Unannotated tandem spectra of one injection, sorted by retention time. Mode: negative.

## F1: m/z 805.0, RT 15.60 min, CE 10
255.2/83%
256.3/28%
281.3/100%
480.3/44%
514.9/23%
541.0/26%
684.9/29%
744.5/66%
745.4/76%
805.0/41%

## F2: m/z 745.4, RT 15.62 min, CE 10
256.2/71%
329.0/55%
480.9/64%
520.9/63%
534.9/63%
540.9/74%
624.9/58%
644.9/63%
704.9/100%
725.0/72%

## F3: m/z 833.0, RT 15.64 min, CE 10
281.2/64%
283.2/28%
309.3/61%
310.0/15%
310.4/23%
508.3/47%
509.3/31%
772.5/100%
773.4/40%
832.9/25%

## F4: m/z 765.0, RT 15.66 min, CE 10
447.0/100%
448.9/61%
453.9/55%
456.9/73%
466.2/64%
564.9/50%
624.9/57%
656.8/48%
705.4/73%
765.1/77%

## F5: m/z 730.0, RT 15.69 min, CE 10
475.1/36%
526.0/25%
589.8/29%
609.9/31%
629.9/35%
649.9/40%
669.9/58%
689.9/58%
709.9/36%
729.9/100%

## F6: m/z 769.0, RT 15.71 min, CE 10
450.9/32%
453.0/33%
469.0/37%
485.0/46%
585.0/66%
648.9/41%
668.9/32%
708.9/58%
728.9/39%
768.9/100%

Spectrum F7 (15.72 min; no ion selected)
329.5/9%
359.1/13%
405.8/12%
412.0/9%
718.2/33%
745.6/32%
765.6/9%
778.7/100%
790.9/12%
806.2/90%

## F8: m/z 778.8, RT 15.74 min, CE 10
255.2/100%
316.9/5%
404.9/4%
480.3/39%
493.0/4%
495.0/5%
507.0/6%
532.2/5%
718.4/61%
718.8/14%

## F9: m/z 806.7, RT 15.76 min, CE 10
255.3/71%
283.3/27%
480.1/5%
508.2/44%
575.0/8%
598.9/10%
746.4/100%
746.7/19%
786.8/8%
806.9/10%

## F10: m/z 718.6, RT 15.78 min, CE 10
255.2/89%
468.9/24%
470.9/31%
514.9/48%
638.8/65%
658.9/44%
678.9/28%
698.9/61%
718.4/36%
718.9/100%

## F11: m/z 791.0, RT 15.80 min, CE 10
255.2/56%
403.2/39%
447.1/25%
492.2/100%
493.3/39%
587.0/30%
710.8/30%
730.4/51%
731.5/41%
790.9/25%

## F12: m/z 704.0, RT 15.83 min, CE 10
436.0/20%
499.9/19%
515.9/21%
524.0/20%
531.0/25%
563.9/40%
643.9/64%
663.9/43%
683.9/39%
703.9/100%

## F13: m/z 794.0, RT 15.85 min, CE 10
339.0/36%
466.1/47%
506.0/32%
525.9/27%
529.9/30%
570.0/39%
634.0/34%
714.0/28%
733.9/70%
793.9/100%

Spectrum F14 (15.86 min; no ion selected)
302.9/12%
341.2/21%
358.9/48%
388.5/23%
691.3/17%
718.7/27%
746.0/43%
779.1/79%
791.2/14%
806.5/100%

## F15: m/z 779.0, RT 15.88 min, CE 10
255.2/100%
365.0/39%
480.2/49%
493.0/39%
515.0/55%
535.0/41%
574.9/43%
614.9/39%
719.4/74%
778.8/46%

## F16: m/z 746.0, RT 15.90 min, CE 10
465.0/39%
480.0/69%
481.9/45%
605.9/39%
625.9/44%
646.0/56%
665.9/43%
685.9/59%
706.0/40%
745.9/100%

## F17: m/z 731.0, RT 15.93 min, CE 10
383.0/44%
486.9/65%
507.0/60%
526.9/56%
547.0/44%
550.9/64%
610.9/51%
670.9/58%
710.9/100%
730.8/56%

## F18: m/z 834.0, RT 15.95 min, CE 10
282.2/18%
283.3/28%
309.3/45%
310.3/30%
311.3/22%
508.2/29%
509.3/22%
773.4/100%
774.5/30%
833.9/24%

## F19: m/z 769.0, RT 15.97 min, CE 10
412.9/81%
433.0/63%
436.9/54%
461.0/56%
545.0/47%
568.9/58%
628.9/58%
644.9/53%
748.9/61%
768.9/100%

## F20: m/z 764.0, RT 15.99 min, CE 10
442.0/64%
466.2/40%
539.9/37%
703.8/76%
704.5/68%
717.5/100%
723.9/67%
743.9/46%
763.9/86%
764.3/50%

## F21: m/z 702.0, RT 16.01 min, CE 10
350.1/34%
379.9/40%
382.0/63%
497.9/29%
581.9/47%
617.9/31%
641.9/42%
661.9/64%
681.9/50%
701.9/100%

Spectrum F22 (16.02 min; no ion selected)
338.2/28%
512.0/13%
570.0/18%
680.6/16%
718.6/63%
745.9/14%
764.5/18%
778.9/94%
790.5/28%
806.2/100%

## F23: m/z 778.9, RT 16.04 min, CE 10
255.2/100%
480.2/39%
515.0/23%
574.9/22%
639.0/24%
658.9/26%
698.9/35%
718.4/91%
759.0/32%
778.9/24%

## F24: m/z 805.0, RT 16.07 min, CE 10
255.2/45%
281.2/69%
355.0/27%
403.0/33%
452.9/67%
581.0/60%
600.9/33%
744.4/100%
744.9/40%
745.4/82%

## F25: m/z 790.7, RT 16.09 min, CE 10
255.2/30%
403.2/22%
473.0/11%
474.3/27%
492.3/100%
631.0/11%
670.9/10%
730.4/97%
730.8/12%
790.9/31%

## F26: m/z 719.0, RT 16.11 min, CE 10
335.0/25%
474.9/28%
514.9/38%
532.9/30%
534.9/49%
598.9/34%
638.9/34%
658.9/37%
698.9/49%
718.9/100%

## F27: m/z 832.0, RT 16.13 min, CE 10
281.2/28%
283.2/8%
309.3/36%
381.0/6%
491.0/7%
503.9/5%
508.2/23%
771.5/100%
772.4/69%
831.8/11%

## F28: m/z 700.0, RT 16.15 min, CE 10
436.0/22%
453.9/20%
516.0/29%
534.0/22%
555.9/28%
580.0/41%
599.9/32%
639.9/28%
679.9/48%
699.9/100%

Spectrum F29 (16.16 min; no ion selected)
322.6/19%
338.4/25%
343.8/20%
358.8/23%
449.1/28%
718.1/34%
745.6/60%
778.9/98%
790.9/20%
806.2/100%

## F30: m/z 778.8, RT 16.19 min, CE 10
255.2/85%
255.6/12%
480.2/46%
535.0/19%
574.9/18%
591.0/16%
614.9/22%
718.4/100%
718.9/26%
778.9/37%

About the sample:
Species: Mus musculus
MS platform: ABI Sciex 5500 QTrap
Genotype: wild type
Time: embryonic day 18.5
Material: embryonic eye lens
Method: precursor scan 255, negative mode, C18
Run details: chromatography: Reversed phase; Thermo Accucore C18 (100 x 4.6mm, 2um); sample source: Eye lens tissue
Project: Deficiency in glutathione peroxidase 4 (GPX4) results in abnormal lens development and newborn cataract
